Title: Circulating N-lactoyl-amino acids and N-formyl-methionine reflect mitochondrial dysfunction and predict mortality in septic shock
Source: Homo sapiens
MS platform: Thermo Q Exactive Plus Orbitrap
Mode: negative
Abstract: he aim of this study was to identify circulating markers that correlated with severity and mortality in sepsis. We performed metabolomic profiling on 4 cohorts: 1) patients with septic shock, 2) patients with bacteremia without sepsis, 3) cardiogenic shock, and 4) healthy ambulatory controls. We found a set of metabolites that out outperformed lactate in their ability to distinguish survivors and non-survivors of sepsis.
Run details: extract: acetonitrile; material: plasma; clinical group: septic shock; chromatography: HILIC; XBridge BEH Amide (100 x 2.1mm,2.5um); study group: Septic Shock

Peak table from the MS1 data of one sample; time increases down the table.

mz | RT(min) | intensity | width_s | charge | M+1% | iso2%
196.994 | 6.46 | 9.3e4 | 6 | - | - | -
389.126 | 6.46 | 9.2e4 | 8 | - | - | -
189.052 | 6.46 | 8.4e4 | 7 | - | - | -
257.126 | 6.46 | 8.4e4 | 9 | - | - | -
335.139 | 6.46 | 7.9e4 | 7 | - | - | -
435.152 | 6.46 | 7.6e4 | 9 | - | - | -
352.146 | 6.46 | 7.6e4 | 7 | - | - | -
220.945 | 6.46 | 7.4e4 | 9 | - | - | -
489.187 | 6.46 | 7.1e4 | 5 | - | - | -
149.055 | 6.46 | 6.0e4 | 10 | - | - | -
281.108 | 6.46 | 5.4e4 | 6 | - | - | -
167.021 | 6.48 | 2.4e5 | 17 | - | - | -
357.104 | 6.48 | 1.1e5 | 7 | - | - | -
365.988 | 6.48 | 7.1e4 | 5 | - | - | -
296.038 | 6.50 | 4.2e5 | 7 | - | - | -
149.009 | 6.50 | 3.8e5 | 5 | - | - | -
344.006 | 6.50 | 3.6e5 | 6 | - | - | -
135.027 | 6.50 | 2.3e5 | 6 | - | - | -
73.030 | 6.52 | 6.2e5 | 73 | - | - | -
240.887 | 6.52 | 1.3e5 | 6 | - | - | -
433.002 | 6.52 | 1.3e5 | 6 | - | - | -
274.105 | 6.52 | 1.1e5 | 6 | - | - | -
88.004 | 6.52 | 5.4e4 | 20 | - | - | -
456.808 | 6.54 | 1.3e6 | 6 | - | - | -
238.891 | 6.54 | 1.1e6 | 6 | - | - | -
88.988 | 6.54 | 1.1e6 | 5 | - | - | -
218.905 | 6.54 | 1.0e6 | 6 | - | - | -
314.877 | 6.54 | 8.5e5 | 4 | - | - | -
576.757 | 6.54 | 7.1e5 | 5 | - | - | -
411.020 | 6.54 | 4.9e5 | 6 | 1 | 20 | 12
232.883 | 6.54 | 3.8e5 | 5 | - | - | -
696.707 | 6.54 | 3.8e5 | 5 | - | - | -
338.855 | 6.54 | 3.1e5 | 5 | - | - | -
120.938 | 6.54 | 2.7e5 | 6 | - | - | -
217.909 | 6.54 | 2.2e5 | 5 | - | - | -
458.803 | 6.54 | 2.1e5 | 5 | - | - | -
472.782 | 6.54 | 1.9e5 | 5 | - | - | -
134.916 | 6.54 | 1.7e5 | 6 | - | - | -
218.913 | 6.54 | 1.7e5 | 5 | - | - | -
451.117 | 6.54 | 1.5e5 | 5 | - | - | -
180.942 | 6.54 | 1.5e5 | 7 | - | - | -
100.960 | 6.54 | 1.3e5 | 5 | - | - | -
161.948 | 6.54 | 1.2e5 | 5 | - | - | -
95.952 | 6.54 | 1.1e5 | 6 | - | - | -
202.941 | 6.54 | 1.1e5 | 7 | - | - | -
180.959 | 6.54 | 1.1e5 | 6 | - | - | -
254.865 | 6.54 | 8.9e4 | 6 | - | - | -
530.969 | 6.54 | 8.8e4 | 6 | - | - | -
123.902 | 6.54 | 6.4e4 | 16 | - | - | -
632.205 | 6.56 | 4.7e5 | 5 | - | - | -
136.953 | 6.56 | 2.2e5 | 6 | - | - | -
227.087 | 6.56 | 8.6e4 | 10 | - | - | -
260.966 | 6.56 | 7.6e4 | 7 | - | - | -
236.078 | 6.56 | 7.3e4 | 8 | - | - | -
92.975 | 6.56 | 6.5e4 | 8 | - | - | -
302.052 | 6.56 | 6.4e4 | 7 | - | - | -
227.104 | 6.58 | 4.9e5 | 7 | - | - | -
252.915 | 6.58 | 4.9e5 | 7 | - | - | -
358.841 | 6.58 | 3.8e5 | 7 | - | - | -
196.885 | 6.58 | 3.7e5 | 5 | - | - | -
478.790 | 6.58 | 2.9e5 | 7 | - | - | -
598.740 | 6.58 | 1.4e5 | 6 | - | - | -
500.771 | 6.58 | 1.4e5 | 5 | - | - | -
114.933 | 6.58 | 1.2e5 | 7 | - | - | -
522.754 | 6.58 | 8.1e4 | 7 | - | - | -
223.082 | 6.58 | 6.4e4 | 22 | - | - | -
106.041 | 6.58 | 6.4e4 | 19 | - | - | -
126.031 | 6.58 | 6.1e4 | 20 | - | - | -
88.988 | 6.60 | 1.2e6 | 7 | - | - | -
149.009 | 6.60 | 7.2e5 | 8 | - | - | -
260.873 | 6.60 | 5.4e5 | 8 | - | - | -
282.948 | 6.60 | 3.0e5 | 5 | - | - | -
240.938 | 6.60 | 2.2e5 | 6 | - | - | -
342.877 | 6.60 | 2.1e5 | 6 | - | - | -
380.823 | 6.60 | 2.0e5 | 7 | - | - | -
402.805 | 6.60 | 1.9e5 | 8 | - | - | -
143.915 | 6.60 | 9.8e4 | 10 | - | - | -
138.971 | 6.60 | 7.3e4 | 8 | - | - | -
114.936 | 6.60 | 5.2e4 | 10 | - | - | -
165.040 | 6.62 | 9.8e5 | 5 | - | - | -
116.929 | 6.62 | 7.3e5 | 4 | - | - | -
154.062 | 6.62 | 5.8e5 | 5 | - | - | -
193.035 | 6.62 | 5.4e5 | 5 | - | - | -
194.906 | 6.62 | 5.3e5 | 6 | - | - | -
167.021 | 6.62 | 3.0e5 | 5 | - | - | -
147.041 | 6.62 | 2.1e5 | 4 | - | - | -
107.046 | 6.62 | 1.9e5 | 4 | - | - | -
322.941 | 6.62 | 1.6e5 | 10 | - | - | -
117.016 | 6.62 | 1.4e5 | 5 | - | - | -
355.089 | 6.62 | 1.1e5 | 8 | - | - | -
103.004 | 6.62 | 7.8e4 | 5 | - | - | -
166.015 | 6.64 | 5.0e5 | 7 | - | - | -
303.083 | 6.64 | 4.2e5 | 5 | - | - | -
223.046 | 6.64 | 3.3e5 | 6 | - | - | -
373.010 | 6.64 | 2.7e5 | 6 | - | - | -
115.004 | 6.64 | 1.2e5 | 48 | - | - | -
347.003 | 6.68 | 6.6e5 | 27 | - | - | -
348.999 | 6.68 | 2.8e5 | 25 | - | - | -
172.998 | 6.68 | 1.3e5 | 8 | - | - | -
643.104 | 6.70 | 1.4e6 | 7 | 1 | 26 | -
145.540 | 6.70 | 1.0e6 | 5 | - | - | -
88.040 | 6.70 | 1.0e6 | 6 | - | - | -
143.082 | 6.70 | 9.2e5 | 6 | - | - | -
187.072 | 6.70 | 9.0e5 | 6 | - | - | -
159.114 | 6.70 | 8.9e5 | 6 | - | - | -
288.392 | 6.70 | 7.1e5 | 7 | - | - | -
293.814 | 6.70 | 7.0e5 | 8 | - | - | -
114.056 | 6.70 | 4.8e5 | 7 | - | - | -
292.101 | 6.70 | 4.5e5 | 7 | - | - | -
215.067 | 6.70 | 3.7e5 | 8 | - | - | -
935.193 | 6.70 | 3.2e5 | 8 | 1 | 38 | -
201.088 | 6.70 | 2.5e5 | 5 | - | - | -
73.023 | 6.70 | 2.5e5 | 6 | - | - | -
636.085 | 6.70 | 2.1e5 | 6 | - | - | -
101.048 | 6.70 | 2.0e5 | 6 | - | - | -
88.039 | 6.70 | 1.8e5 | 6 | - | - | -
229.083 | 6.70 | 1.7e5 | 12 | - | - | -
272.072 | 6.70 | 1.7e5 | 16 | - | - | -
171.077 | 6.70 | 1.5e5 | 7 | - | - | -
100.040 | 6.70 | 1.5e5 | 5 | - | - | -
116.035 | 6.70 | 1.2e5 | 8 | - | - | -
164.510 | 6.72 | 1.3e6 | 3 | - | - | -
951.159 | 6.72 | 1.3e6 | 5 | 1 | 32 | -
165.010 | 6.72 | 9.3e5 | 5 | - | - | -
721.068 | 6.72 | 7.3e5 | 5 | - | - | -
203.104 | 6.72 | 7.2e5 | 6 | - | - | -
157.098 | 6.72 | 6.1e5 | 6 | - | - | -
86.025 | 6.72 | 4.4e5 | 6 | - | - | -
236.023 | 6.72 | 4.4e5 | 27 | - | - | -
77.298 | 6.72 | 4.1e5 | 5 | - | - | -
82.259 | 6.72 | 3.5e5 | 6 | - | - | -
169.977 | 6.72 | 3.2e5 | 5 | - | - | -
369.060 | 6.72 | 3.1e5 | 7 | - | - | -
625.115 | 6.72 | 3.0e5 | 5 | - | - | -
366.986 | 6.72 | 2.4e5 | 6 | - | - | -
168.006 | 6.72 | 2.1e5 | 5 | - | - | -
189.088 | 6.72 | 1.5e5 | 8 | - | - | -
96.009 | 6.72 | 1.4e5 | 275 | - | - | -
203.067 | 6.72 | 1.3e5 | 9 | - | - | -
426.997 | 6.74 | 4.1e5 | 6 | - | - | -
337.021 | 6.74 | 3.9e5 | 6 | - | - | -
311.020 | 6.74 | 1.3e5 | 6 | - | - | -
348.105 | 6.76 | 1.1e5 | 6 | - | - | -
188.057 | 6.78 | 4.5e5 | 5 | - | - | -
391.009 | 6.78 | 2.5e5 | 15 | - | - | -
232.046 | 6.78 | 2.4e5 | 6 | - | - | -
187.025 | 6.78 | 1.2e5 | 7 | - | - | -
275.124 | 6.78 | 1.0e5 | 5 | - | - | -
112.986 | 6.78 | 8.9e4 | 113 | - | - | -
283.265 | 6.78 | 5.9e4 | 234 | - | - | -
99.007 | 6.80 | 1.1e6 | 80 | - | - | -
435.045 | 6.80 | 2.9e5 | 5 | - | - | -
223.046 | 6.80 | 1.4e5 | 20 | - | - | -
150.056 | 6.80 | 8.2e4 | 64 | - | - | -
348.007 | 6.80 | 5.9e4 | 17 | - | - | -
145.014 | 6.80 | 5.8e4 | 70 | - | - | -
89.025 | 6.82 | 1.1e6 | 369 | - | - | -
209.030 | 6.82 | 1.0e6 | 28 | - | - | -
335.047 | 6.82 | 5.1e5 | 19 | 1 | 15 | 6
235.046 | 6.82 | 3.3e5 | 7 | 1 | 7 | -
433.014 | 6.82 | 2.4e5 | 18 | 1 | 16 | -
91.030 | 6.82 | 2.3e5 | 40 | - | - | -
389.061 | 6.82 | 2.1e5 | 8 | 1 | 13 | -
411.032 | 6.82 | 1.9e5 | 8 | - | - | -
307.078 | 6.82 | 1.8e5 | 6 | - | - | -
627.139 | 6.82 | 1.4e5 | 9 | - | - | -
285.132 | 6.82 | 1.1e5 | 7 | - | - | -
314.054 | 6.82 | 9.8e4 | 13 | - | - | -
266.089 | 6.82 | 9.7e4 | 7 | - | - | -
649.121 | 6.82 | 9.2e4 | 7 | - | - | -
141.011 | 6.82 | 7.8e4 | 8 | - | - | -
331.079 | 6.82 | 7.6e4 | 5 | - | - | -
104.044 | 6.82 | 7.0e4 | 164 | - | - | -
687.068 | 6.82 | 6.9e4 | 12 | - | - | -
204.015 | 6.82 | 5.8e4 | 5 | - | - | -
137.036 | 6.82 | 5.3e4 | 9 | - | - | -
248.973 | 6.84 | 1.5e5 | 250 | - | - | -
367.028 | 6.84 | 7.6e4 | 11 | - | - | -
173.009 | 6.86 | 1.1e6 | 14 | 1 | 7 | -
305.063 | 6.86 | 1.9e5 | 6 | - | - | -
665.085 | 6.86 | 1.3e5 | 11 | - | - | -
209.013 | 6.86 | 1.2e5 | 6 | - | - | -
448.990 | 6.86 | 9.2e4 | 22 | - | - | -
199.170 | 6.86 | 6.7e4 | 217 | - | - | -
105.047 | 6.86 | 5.4e4 | 444 | - | - | -
103.040 | 6.88 | 1.2e6 | 432 | - | - | -
449.153 | 6.88 | 6.7e5 | 5 | 1 | 16 | -
261.073 | 6.88 | 1.2e5 | 11 | - | - | -
365.035 | 6.88 | 1.1e5 | 7 | - | - | -
210.034 | 6.88 | 5.4e4 | 19 | - | - | -
294.994 | 6.89 | 2.2e5 | 12 | - | - | -
248.041 | 6.89 | 8.2e4 | 7 | - | - | -
293.998 | 6.89 | 6.5e4 | 12 | - | - | -
368.986 | 6.89 | 6.3e4 | 18 | - | - | -
190.930 | 6.89 | 6.2e4 | 13 | - | - | -
129.019 | 6.91 | 1.3e6 | 10 | 1 | 5 | -
100.986 | 6.91 | 2.6e5 | 294 | - | - | -
357.029 | 6.91 | 2.2e5 | 33 | 1 | 17 | -
426.162 | 6.91 | 9.4e4 | 5 | - | - | -
392.132 | 6.91 | 8.6e4 | 5 | - | - | -
